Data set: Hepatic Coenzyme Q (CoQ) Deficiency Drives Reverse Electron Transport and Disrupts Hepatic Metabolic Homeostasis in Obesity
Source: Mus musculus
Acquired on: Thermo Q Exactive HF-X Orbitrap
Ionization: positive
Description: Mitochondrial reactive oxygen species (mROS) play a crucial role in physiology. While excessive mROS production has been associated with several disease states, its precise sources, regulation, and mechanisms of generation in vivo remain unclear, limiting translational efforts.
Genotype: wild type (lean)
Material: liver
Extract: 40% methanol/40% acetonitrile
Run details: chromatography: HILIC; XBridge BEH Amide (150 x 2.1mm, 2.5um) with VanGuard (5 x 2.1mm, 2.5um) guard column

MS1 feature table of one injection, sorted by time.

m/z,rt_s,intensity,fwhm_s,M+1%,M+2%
323.033,410,2.5e4,11,-,-
111.056,410,2.4e4,18,-,-
453.053,410,2.4e4,5,-,-
252.123,410,1.8e4,22,-,-
325.113,412,2.4e5,6,13,-
288.075,412,1.7e5,8,-,-
343.124,412,1.0e5,6,-,-
387.088,412,7.6e4,7,-,-
289.092,412,7.2e4,7,-,-
127.039,412,6.9e4,8,-,-
145.050,412,5.8e4,5,-,-
163.060,412,5.2e4,6,-,-
583.146,412,4.9e4,6,-,-
259.082,412,3.8e4,6,-,-
267.089,412,3.6e4,16,-,-
97.029,412,3.6e4,8,-,-
289.072,412,3.5e4,14,-,-
85.029,412,3.3e4,6,-,-
310.057,412,3.1e4,9,-,-
163.123,412,2.6e4,45,-,-
441.092,412,2.5e4,5,-,-
243.134,412,2.5e4,23,-,-
270.064,412,2.4e4,8,-,-
224.095,412,2.3e4,20,-,-
307.102,412,2.2e4,6,-,-
290.124,412,2.1e4,10,-,-
263.038,412,2.0e4,13,-,-
337.143,412,2.0e4,26,-,-
138.055,412,1.9e4,36,-,-
359.125,413,2.0e5,14,10,-
430.162,413,7.8e4,14,-,-
288.088,413,7.0e4,14,-,-
265.116,413,6.4e4,40,-,-
418.156,413,5.9e4,5,-,-
282.100,413,5.3e4,6,-,-
276.127,413,5.3e4,10,-,-
386.124,413,5.2e4,14,-,-
126.055,413,4.5e4,9,-,-
338.043,413,4.2e4,7,-,-
198.097,413,3.2e4,6,-,-
180.087,413,2.7e4,5,-,-
298.074,413,2.6e4,6,-,-
457.162,413,2.5e4,5,-,-
89.080,413,2.4e4,36,-,-
330.098,413,2.3e4,13,-,-
332.039,413,2.1e4,13,-,-
501.199,413,2.1e4,14,-,-
336.153,413,1.9e4,10,-,-
281.049,414,6.5e4,10,-,-
413.266,414,4.2e4,32,-,-
229.051,414,3.1e4,17,-,-
257.100,414,3.0e4,32,-,-
189.074,414,2.7e4,39,-,-
261.077,414,2.6e4,20,-,-
446.136,414,2.5e4,15,-,-
402.098,414,2.2e4,19,-,-
252.078,414,2.2e4,10,-,-
304.061,414,2.1e4,22,-,-
334.137,414,2.1e4,11,-,-
226.129,414,2.1e4,9,-,-
297.022,414,2.0e4,10,-,-
310.045,414,2.0e4,6,-,-
156.077,414,1.9e4,10,-,-
277.072,414,1.8e4,19,-,-
131.082,415,2.3e5,6,-,-
276.156,415,1.7e5,7,-,-
239.002,415,1.0e5,9,-,-
191.980,415,9.7e4,10,-,-
422.106,415,8.0e4,7,-,-
195.990,415,6.5e4,10,-,-
174.008,415,6.2e4,9,-,-
375.099,415,5.1e4,21,-,-
162.969,415,4.4e4,12,-,-
203.053,415,4.1e4,12,-,-
196.975,415,3.7e4,9,-,-
381.298,415,3.2e4,19,-,-
250.993,415,3.0e4,8,-,-
351.100,415,3.0e4,27,-,-
263.056,415,3.0e4,17,-,-
218.957,415,3.0e4,8,-,-
155.013,415,2.9e4,9,-,-
225.968,415,2.9e4,10,-,-
217.017,415,2.9e4,5,-,-
101.116,415,2.9e4,50,-,-
293.003,415,2.7e4,9,-,-
211.000,415,2.5e4,5,-,-
196.040,415,2.4e4,10,-,-
164.967,415,2.3e4,14,-,-
429.240,415,1.9e4,27,-,-
344.114,415,1.9e4,14,-,-
168.063,415,1.8e4,10,-,-
229.155,417,1.4e5,9,-,-
120.004,417,1.3e5,10,-,-
145.014,417,8.2e4,36,-,-
147.978,417,7.9e4,36,-,-
235.982,417,4.5e4,15,-,-
153.979,417,4.0e4,8,-,-
193.976,417,3.4e4,9,-,-
90.064,417,2.9e4,196,-,-
231.066,417,2.9e4,22,-,-
322.982,417,2.8e4,8,-,-
257.010,417,2.6e4,9,-,-
104.953,417,2.4e4,28,-,-
128.071,417,2.4e4,40,-,-
285.179,417,2.3e4,38,-,-
371.163,417,2.3e4,45,-,-
113.071,417,2.2e4,9,-,-
316.965,417,2.1e4,9,-,-
298.187,417,2.0e4,38,-,-
317.985,417,1.8e4,13,-,-
144.950,418,6.1e4,13,-,-
159.996,418,5.4e4,14,-,-
144.998,418,2.5e4,24,-,-
281.090,418,2.4e4,41,-,-
125.108,418,2.3e4,51,-,-
142.048,418,2.2e4,5,-,-
403.233,418,2.1e4,51,-,-
316.176,419,2.1e5,9,15,-
265.960,419,5.1e4,13,-,-
169.059,419,3.7e4,5,-,-
280.092,419,3.7e4,7,-,-
277.993,419,3.4e4,14,-,-
348.070,419,3.0e4,6,-,-
144.063,419,2.0e4,19,-,-
145.979,420,1.6e5,60,-,-
258.110,420,1.0e5,8,-,-
122.970,420,4.4e4,37,-,-
259.943,420,3.2e4,17,-,-
144.919,420,2.9e4,57,-,-
219.951,420,2.9e4,13,-,-
193.972,420,2.2e4,14,-,-
325.915,420,2.0e4,17,-,-
165.102,420,1.9e4,45,-,-
74.061,422,1.2e5,21,-,-
164.030,422,1.1e5,19,-,-
144.951,422,6.9e4,9,-,-
146.948,422,3.2e4,52,-,-
331.932,422,2.7e4,14,-,-
236.080,423,1.6e5,8,-,-
145.015,423,6.8e4,5,-,-
124.968,423,1.8e4,40,-,-
210.899,424,1.6e5,61,-,-
335.125,424,4.5e4,33,-,-
162.087,424,2.9e4,8,-,-
316.188,424,1.9e4,26,-,-
213.153,424,1.8e4,32,-,-
194.118,426,1.7e5,67,-,-
212.897,426,1.4e5,59,-,-
231.171,426,5.6e4,8,-,-
393.298,426,5.4e4,32,29,-
269.994,426,3.2e4,13,-,-
314.160,426,3.0e4,21,-,-
372.319,426,2.0e4,49,-,-
102.056,427,1.3e5,18,-,-
129.053,427,4.4e4,17,-,-
310.904,427,3.6e4,12,-,-
170.081,427,2.8e4,8,-,-
174.113,427,2.5e4,10,-,-
158.056,427,1.8e4,5,-,-
241.001,427,1.8e4,8,-,-
276.940,428,1.3e5,91,-,-
116.071,428,8.4e4,8,-,-
220.971,428,8.2e4,16,-,-
144.950,428,6.8e4,12,-,-
98.061,428,3.6e4,9,-,-
302.974,428,3.2e4,13,-,-
136.074,428,2.4e4,36,-,-
229.034,428,2.3e4,32,-,-
314.147,428,2.1e4,30,-,-
226.988,428,1.9e4,13,-,-
168.946,429,9.6e4,16,-,-
204.940,429,8.2e4,13,-,-
265.887,429,7.9e4,35,-,-
244.932,429,7.1e4,12,-,-
162.929,429,5.2e4,16,-,-
241.155,429,4.2e4,7,-,-
106.087,429,3.5e4,49,-,-
214.895,429,3.4e4,23,-,-
197.165,429,3.1e4,76,-,-
173.129,429,3.0e4,10,-,-
286.943,429,2.9e4,14,-,-
318.900,429,2.4e4,10,-,-
340.882,429,2.2e4,9,-,-
274.111,429,2.2e4,8,-,-
193.131,429,1.8e4,24,-,-
274.941,431,1.5e5,109,-,-
202.922,431,8.9e4,12,-,-
268.894,431,6.1e4,10,-,-
274.910,431,5.7e4,12,-,-
179.035,431,5.7e4,9,-,-
147.115,431,4.1e4,7,-,-
194.079,431,3.0e4,28,-,-
250.892,431,2.6e4,9,-,-
173.992,431,2.0e4,28,-,-
207.159,431,2.0e4,44,-,-
121.069,432,3.8e4,21,-,-
146.149,432,2.9e4,7,-,-
145.061,433,3.6e4,7,-,-
150.113,433,2.0e4,35,-,-
167.022,436,2.2e5,10,-,-
